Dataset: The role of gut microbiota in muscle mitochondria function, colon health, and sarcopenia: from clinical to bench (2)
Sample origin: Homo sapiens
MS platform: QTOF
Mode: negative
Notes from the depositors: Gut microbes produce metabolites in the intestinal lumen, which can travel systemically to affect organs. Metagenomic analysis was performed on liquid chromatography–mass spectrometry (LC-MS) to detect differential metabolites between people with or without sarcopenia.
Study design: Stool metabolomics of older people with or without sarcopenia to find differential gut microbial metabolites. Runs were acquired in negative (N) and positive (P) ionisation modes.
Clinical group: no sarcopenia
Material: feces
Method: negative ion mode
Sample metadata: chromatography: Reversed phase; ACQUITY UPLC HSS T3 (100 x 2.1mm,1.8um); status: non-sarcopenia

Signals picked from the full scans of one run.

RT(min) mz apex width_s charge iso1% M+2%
6.47 416.196 3.7e2 3 - - -
6.47 539.356 3.6e2 17 - - -
6.47 442.287 3.0e2 11 - - -
6.48 487.341 7.0e2 3 - - -
6.48 509.347 4.9e2 5 - - -
6.48 565.283 4.0e2 4 - - -
6.48 509.309 3.8e2 12 - - -
6.49 170.886 4.5e2 14 - - -
6.49 435.285 3.6e2 5 - - -
6.49 218.877 3.5e2 11 - - -
6.49 256.822 3.2e2 6 - - -
6.50 407.279 7.1e2 7 - - -
6.50 517.316 1.5e3 3 1 36 -
6.50 329.233 9.3e2 6 - - -
6.50 223.840 5.0e2 17 - - -
6.50 211.946 4.8e2 16 - - -
6.50 567.297 3.8e2 4 - - -
6.50 580.311 3.4e2 2 - - -
6.51 367.117 1.2e3 3 - - -
6.51 245.895 6.5e2 13 - - -
6.51 430.112 5.2e2 2 - - -
6.51 457.278 3.3e2 6 - - -
6.52 197.904 7.6e2 14 - - -
6.52 210.949 4.8e2 16 - - -
6.52 173.013 3.9e2 33 - - -
6.52 220.846 3.5e2 12 - - -
6.53 216.881 4.7e2 14 - - -
6.54 484.267 6.8e2 2 - - -
6.54 457.251 5.5e2 3 - - -
6.54 198.907 4.9e2 16 - - -
6.54 203.832 3.9e2 8 - - -
6.54 467.276 3.7e2 4 - - -
6.54 229.144 2.6e2 3 - - -
6.55 469.225 1.1e3 5 1 28 -
6.55 291.160 8.3e2 3 - - -
6.55 501.318 4.8e2 2 - - -
6.55 551.267 4.0e2 3 - - -
6.55 315.180 5.1e2 3 - - -
6.55 119.948 3.4e2 5 - - -
6.55 491.299 2.8e2 15 - - -
6.56 243.899 1.5e3 14 - - -
6.56 299.165 1.3e3 3 - - -
6.56 362.160 1.2e3 3 - - -
6.56 521.346 2.5e2 5 - - -
6.57 335.141 5.6e2 2 - - -
6.57 336.145 3.7e2 2 - - -
6.57 172.884 2.9e2 4 - - -
6.57 257.175 2.9e2 4 - - -
6.58 441.284 1.1e3 23 1 28 -
6.58 418.211 8.2e2 3 - - -
6.58 420.228 7.3e2 3 - - -
6.58 78.959 3.3e2 6 - - -
6.58 351.216 3.1e2 10 - - -
6.59 433.117 1.1e3 4 1 35 -
6.59 176.837 5.4e2 73 - - -
6.59 224.826 3.2e2 3 - - -
6.59 483.223 3.1e2 2 - - -
6.59 211.000 2.9e2 12 - - -
6.60 367.210 3.2e2 8 - - -
6.60 520.909 3.3e2 22 - - -
6.60 227.165 2.7e2 8 - - -
6.60 418.323 2.5e2 6 - - -
6.61 321.206 1.1e3 3 - - -
6.62 415.123 3.5e2 2 - - -
6.62 135.895 3.1e2 4 - - -
6.63 363.138 1.3e3 3 - - -
6.63 413.125 1.1e3 3 - - -
6.63 536.073 1.0e3 4 - - -
6.63 595.973 6.8e2 3 - - -
6.63 535.096 5.8e2 4 - - -
6.63 893.253 5.3e2 2 - - -
6.63 549.125 4.6e2 2 - - -
6.63 538.071 4.4e2 2 - - -
6.63 555.081 3.8e2 3 - - -
6.63 395.243 3.2e2 9 - - -
6.64 533.100 1.2e3 3 - - -
6.64 597.971 1.1e3 3 - - -
6.64 535.058 9.0e2 3 - - -
6.64 599.968 5.4e2 2 - - -
6.64 113.999 5.2e2 3 - - -
6.64 365.135 3.7e2 2 - - -
6.64 437.254 2.9e2 7 - - -
6.65 473.088 4.9e2 3 - - -
6.65 449.290 4.3e2 23 - - -
6.65 611.342 2.5e2 3 - - -
6.66 405.263 8.7e2 4 - - -
6.66 399.184 4.6e2 4 - - -
6.66 110.984 3.9e2 19 - - -
6.66 364.938 3.3e2 21 - - -
6.66 569.314 3.2e2 4 - - -
6.66 519.332 3.2e2 3 - - -
6.67 369.227 3.9e2 2 - - -
6.68 237.149 6.6e2 4 - - -
6.68 277.142 6.5e2 3 - - -
6.68 389.269 5.8e2 7 - - -
6.68 173.013 4.5e2 6 - - -
6.69 473.302 1.0e3 3 - - -
6.69 481.280 4.2e2 22 - - -
6.69 500.321 4.2e2 2 - - -
6.70 443.256 1.1e3 3 - - -
6.70 470.274 6.7e2 3 - - -
6.70 485.307 3.8e2 3 - - -
6.70 625.359 2.8e2 4 - - -
6.70 445.254 4.9e2 2 - - -
6.71 202.153 7.9e2 28 - - -
6.71 243.160 7.7e2 3 - - -
6.71 411.237 3.9e2 20 - - -
6.71 298.144 3.5e2 2 - - -
6.72 493.291 5.4e2 14 - - -
6.72 421.258 4.7e2 36 - - -
6.72 359.076 4.1e2 4 - - -
6.73 317.049 6.9e2 3 - - -
6.73 483.294 5.2e2 47 - - -
6.73 178.834 4.5e2 54 - - -
6.74 519.332 2.8e2 5 - - -
6.75 397.166 5.4e2 7 - - -
6.75 222.830 3.9e2 19 - - -
6.76 194.956 2.9e2 6 - - -
6.77 203.832 4.0e2 15 - - -
6.78 565.282 1.3e3 5 1 36 -
6.78 515.268 5.0e2 5 - - -
6.79 463.305 1.0e3 4 1 32 -
6.79 245.895 7.6e2 24 - - -
6.79 198.907 4.8e2 28 - - -
6.79 507.294 3.5e2 4 - - -
6.79 119.947 3.0e2 13 - - -
6.79 265.180 2.9e2 2 - - -
6.79 216.169 2.8e2 3 - - -
6.79 397.258 7.3e2 12 - - -
6.79 210.950 5.7e2 27 - - -
6.79 223.840 4.8e2 24 - - -
6.80 451.304 4.0e2 3 - - -
6.81 417.321 1.1e3 52 - - -
6.81 117.020 4.9e2 151 - - -
6.81 185.118 3.9e2 6 - - -
6.81 110.984 3.1e2 3 - - -
6.81 537.287 3.0e2 4 - - -
6.82 357.173 6.2e2 10 - - -
6.83 566.331 8.3e2 4 - - -
6.84 469.225 3.4e2 5 - - -
6.84 218.005 3.2e2 6 - - -
6.84 507.295 2.9e2 4 - - -
6.85 634.887 3.2e2 5 - - -
6.86 506.311 6.6e2 2 - - -
6.86 468.301 3.7e2 4 - - -
6.86 155.865 3.7e2 7 - - -
6.86 194.956 3.6e2 3 - - -
6.86 172.884 3.5e2 11 - - -
6.86 393.228 3.5e2 6 - - -
6.86 224.826 3.4e2 12 - - -
6.86 391.212 3.3e2 4 - - -
6.87 211.946 5.9e2 23 - - -
6.87 201.025 5.2e2 104 - - -
6.87 537.338 3.1e2 5 - - -
6.88 520.326 1.1e3 4 - - -
6.88 515.301 6.1e2 4 - - -
6.88 578.295 2.8e2 2 - - -
6.88 499.916 2.8e2 15 - - -
6.89 241.793 4.3e2 27 - - -
6.89 407.279 8.4e2 11 - - -
6.90 311.185 6.3e2 3 - - -
6.90 498.128 5.4e2 2 - - -
6.90 78.959 3.3e2 4 - - -
6.91 220.845 2.4e2 4 - - -
6.93 391.284 1.2e3 4 1 28 -
6.93 187.134 8.0e2 5 - - -
6.93 479.300 7.1e2 5 - - -
6.93 471.241 4.6e2 12 - - -
6.93 211.000 3.3e2 15 - - -
6.94 119.947 3.2e2 8 - - -
6.94 445.899 5.2e2 4 - - -
6.96 297.149 5.9e2 2 - - -
6.96 443.901 5.1e2 5 - - -
6.96 983.990 3.9e2 41 - - -
6.97 465.321 9.9e2 4 - - -
6.97 377.232 6.0e2 3 - - -
6.97 253.050 4.5e2 2 - - -
6.98 553.318 1.4e3 13 1 40 -
6.98 141.017 9.1e2 54 - - -
6.99 467.298 1.1e3 35 1 27 -
6.99 59.015 8.9e2 84 - - -
6.99 353.102 7.4e2 4 - - -
6.99 355.118 6.3e2 3 - - -
6.99 351.087 6.1e2 3 - - -
6.99 197.764 4.2e2 4 - - -
6.99 550.110 3.7e2 2 - - -
6.99 145.865 3.5e2 11 - - -
7.00 270.052 8.0e2 3 - - -
7.00 143.108 7.3e2 4 - - -
7.00 493.292 6.0e2 12 - - -
7.00 535.930 5.3e2 3 - - -
7.00 533.932 5.0e2 3 - - -
7.00 194.956 4.1e2 5 - - -
7.00 393.228 3.9e2 5 - - -
7.00 343.044 3.2e2 2 - - -
7.01 163.076 4.1e2 2 - - -
7.01 101.002 3.1e2 8 - - -
7.02 467.276 4.8e2 8 - - -
7.03 405.263 7.7e2 3 - - -
7.03 399.219 4.2e2 5 - - -
7.03 329.232 2.7e2 2 - - -
7.04 549.287 5.9e2 4 - - -
7.04 255.065 3.4e2 2 - - -
7.05 551.303 1.3e3 12 1 36 -
7.05 155.144 7.5e2 37 - - -
7.05 357.134 6.2e2 2 - - -
7.05 385.237 6.0e2 3 - - -
7.05 434.218 3.4e2 3 - - -
7.05 471.312 3.0e2 3 - - -
7.05 497.345 2.5e2 2 - - -
7.06 410.230 4.7e2 5 - - -
7.06 319.165 3.8e2 10 - - -
7.07 427.261 9.3e2 3 - - -
7.07 449.325 4.3e2 5 - - -
7.07 269.175 3.7e2 5 - - -
7.07 194.955 2.7e2 3 - - -
7.07 418.324 2.6e2 4 - - -
7.08 454.149 1.2e3 3 - - -
7.08 391.155 9.0e2 3 - - -
7.08 407.279 6.5e2 3 - - -
7.08 218.877 4.9e2 25 - - -
7.08 527.959 4.6e2 2 - - -
7.08 510.312 4.2e2 29 - - -
7.08 412.102 2.9e2 2 - - -
7.09 591.316 4.6e2 6 - - -
7.09 529.955 4.3e2 2 - - -
7.09 437.253 4.3e2 32 - - -
7.09 485.307 3.5e2 7 - - -
7.09 529.866 3.0e2 3 - - -
7.09 449.290 3.0e2 3 - - -
7.09 501.320 9.4e2 3 1 39 -
7.09 537.340 5.7e2 18 - - -
7.10 517.315 4.1e2 4 - - -
7.10 317.175 3.3e2 2 - - -
7.11 441.284 3.1e2 6 - - -
7.12 539.356 9.5e2 14 - - -
7.12 327.217 6.8e2 4 - - -
7.12 507.294 3.7e2 22 - - -
7.12 486.270 3.4e2 5 - - -
7.12 397.258 2.3e2 5 - - -
7.13 649.357 7.2e2 3 - - -
7.13 629.309 6.7e2 5 1 48 -
7.13 491.299 5.6e2 30 - - -
7.13 511.361 3.4e2 7 - - -
7.14 693.314 1.1e3 3 1 36 -
7.14 695.273 1.0e3 3 - - -
7.14 423.274 9.7e2 21 - - -
7.14 673.306 9.2e2 4 1 43 -
7.14 696.286 8.0e2 3 1 44 -
7.14 417.264 7.9e2 3 - - -
7.14 709.339 6.2e2 3 - - -
7.14 625.322 5.8e2 4 1 48 -
7.14 756.187 5.2e2 2 - - -
7.14 259.182 5.0e2 3 - - -
7.14 643.332 4.8e2 2 - - -
7.14 678.311 4.1e2 2 - - -
7.14 487.317 3.8e2 8 - - -
7.14 689.300 3.2e2 3 - - -
7.14 680.324 1.1e3 3 1 43 -
7.14 469.315 7.4e2 12 - - -
7.14 289.155 5.7e2 3 - - -
7.14 758.186 5.2e2 3 - - -
7.14 691.307 5.1e2 3 - - -
7.14 157.863 3.7e2 4 - - -
7.14 675.317 3.7e2 2 - - -
7.14 759.284 3.3e2 3 - - -
7.14 556.310 3.3e2 9 - - -
7.15 155.865 1.3e3 6 - - -
7.15 448.306 7.1e2 3 - - -
7.16 511.325 1.1e3 10 1 30 -
7.16 393.228 4.5e2 10 - - -
7.18 391.130 8.5e2 3 - - -
7.18 439.175 7.0e2 4 - - -
7.18 517.990 3.6e2 2 - - -
7.19 523.317 3.8e2 4 - - -
7.19 424.277 3.0e2 6 - - -
7.20 223.134 1.2e3 3 - - -
7.20 513.287 6.3e2 4 - - -
7.20 364.938 3.2e2 25 - - -
7.20 513.340 3.2e2 12 - - -
7.20 197.962 2.9e2 5 - - -
7.21 493.310 1.3e3 33 1 30 -
7.21 533.357 8.0e2 3 - - -
7.21 429.258 7.5e2 3 - - -
7.21 229.086 6.0e2 3 - - -
7.21 476.260 3.4e2 2 - - -
7.21 499.916 2.9e2 11 - - -
7.22 447.226 9.1e2 3 - - -
7.22 558.326 6.1e2 9 - - -
7.22 257.175 5.1e2 5 - - -
7.22 509.219 4.7e2 3 - - -
7.22 547.256 3.9e2 2 - - -
7.23 474.246 1.1e3 4 1 36 -
7.23 485.256 1.1e3 4 1 51 -
7.23 471.271 8.4e2 4 1 38 -
7.23 801.526 7.8e2 2 - - -
7.23 571.178 6.1e2 4 - - -
7.23 545.320 5.8e2 3 - - -
7.23 537.229 5.4e2 3 - - -
7.23 553.207 4.4e2 3 - - -
7.23 550.232 3.8e2 4 - - -
7.23 449.233 3.7e2 2 - - -
7.23 529.866 3.7e2 19 - - -
7.24 393.277 6.2e2 10 - - -
7.24 447.274 3.9e2 10 - - -
7.24 161.914 3.3e2 5 - - -
7.24 407.279 6.1e2 3 - - -
7.24 634.889 3.2e2 7 - - -
7.25 509.310 9.7e2 32 - - -
7.26 485.324 9.2e2 4 - - -
7.26 198.907 4.5e2 22 - - -
7.27 387.274 3.1e2 3 - - -
7.28 381.171 4.1e2 6 - - -
7.29 225.926 1.5e3 17 - - -
7.29 487.341 1.1e3 4 1 27 -
7.29 523.317 7.6e2 4 - - -
7.29 170.887 6.0e2 23 - - -
7.29 194.928 4.9e2 12 - - -
7.29 483.292 2.8e2 3 - - -
7.29 439.211 5.8e2 3 - - -
7.30 471.311 5.9e2 3 - - -
7.30 333.170 4.9e2 4 - - -
7.30 145.865 3.5e2 16 - - -
7.30 282.251 3.3e2 22 - - -
7.31 224.827 2.7e2 4 - - -
7.32 494.312 3.9e2 3 - - -
7.33 343.081 1.4e3 4 - - -
7.33 211.946 6.4e2 10 - - -
7.33 416.098 5.0e2 3 - - -
7.33 353.102 1.5e3 4 - - -
7.33 450.321 3.7e2 2 - - -
7.33 353.139 3.5e2 2 - - -
7.33 201.834 3.3e2 10 - - -
7.33 199.902 3.0e2 6 - - -
7.34 172.884 3.6e2 13 - - -
7.34 297.167 2.6e2 7 - - -
7.35 467.277 4.8e2 16 - - -
7.35 194.956 3.6e2 9 - - -
7.35 445.295 3.3e2 3 - - -
7.36 241.181 3.8e2 11 - - -
7.36 211.000 3.5e2 9 - - -
7.36 223.840 3.0e2 8 - - -
7.37 451.303 3.8e2 19 - - -
7.37 119.947 3.6e2 7 - - -
7.38 387.253 7.6e2 5 - - -
7.38 473.325 4.6e2 4 - - -
7.38 332.076 8.9e2 3 - - -
7.38 315.253 7.5e2 4 - - -
7.38 210.949 6.5e2 10 - - -
7.39 222.952 1.1e3 29 - - -
7.39 245.895 9.9e2 10 - - -
7.39 447.310 5.4e2 7 - - -
7.39 222.830 3.3e2 23 - - -
7.40 465.320 1.3e3 4 1 34 -
7.41 528.316 4.5e2 2 - - -
7.41 173.012 3.7e2 10 - - -
7.41 512.328 3.0e2 5 - - -
7.42 567.298 5.9e2 5 - - -
7.42 463.269 3.7e2 19 - - -
7.43 337.108 5.6e2 3 - - -
7.43 554.347 6.6e2 2 1 45 -
7.43 441.284 5.5e2 9 - - -
7.43 450.245 3.6e2 8 - - -
7.43 381.171 3.4e2 5 - - -
7.44 491.209 5.7e2 2 - - -
7.45 805.557 7.3e2 2 - - -
7.45 553.128 4.2e2 3 - - -
7.45 552.246 3.7e2 8 - - -
7.45 634.888 3.2e2 9 - - -
7.46 449.243 1.4e3 4 - - -
7.46 511.233 7.9e2 4 - - -
7.46 487.271 7.2e2 5 1 49 -
7.46 555.221 5.2e2 3 - - -
7.46 573.194 4.9e2 3 - - -
7.46 451.241 4.8e2 3 - - -
7.46 555.125 4.1e2 3 - - -
7.46 549.273 3.8e2 9 - - -
7.46 161.914 3.6e2 2 - - -
7.47 473.287 1.0e3 10 1 31 -
7.47 539.244 4.0e2 3 - - -
7.47 513.287 3.4e2 9 - - -
7.48 399.184 3.6e2 3 - - -
7.48 493.351 5.0e2 3 - - -
7.49 499.916 4.1e2 21 - - -
7.49 983.989 3.7e2 66 - - -
7.49 241.181 3.1e2 4 - - -
7.50 416.097 8.8e2 4 - - -
7.50 467.094 4.7e2 4 - - -
7.50 193.816 3.3e2 10 - - -
7.50 173.013 2.4e2 7 - - -
7.53 471.344 6.5e2 5 - - -
7.53 534.306 4.1e2 2 - - -
7.53 355.109 3.6e2 4 - - -
7.53 770.861 2.9e2 6 - - -
7.53 556.120 5.8e2 5 - - -
7.54 805.557 9.3e2 2 1 52 -
7.54 516.148 6.4e2 4 - - -
7.54 512.284 5.9e2 4 - - -
7.54 573.195 5.5e2 3 - - -
7.54 491.208 5.1e2 2 - - -
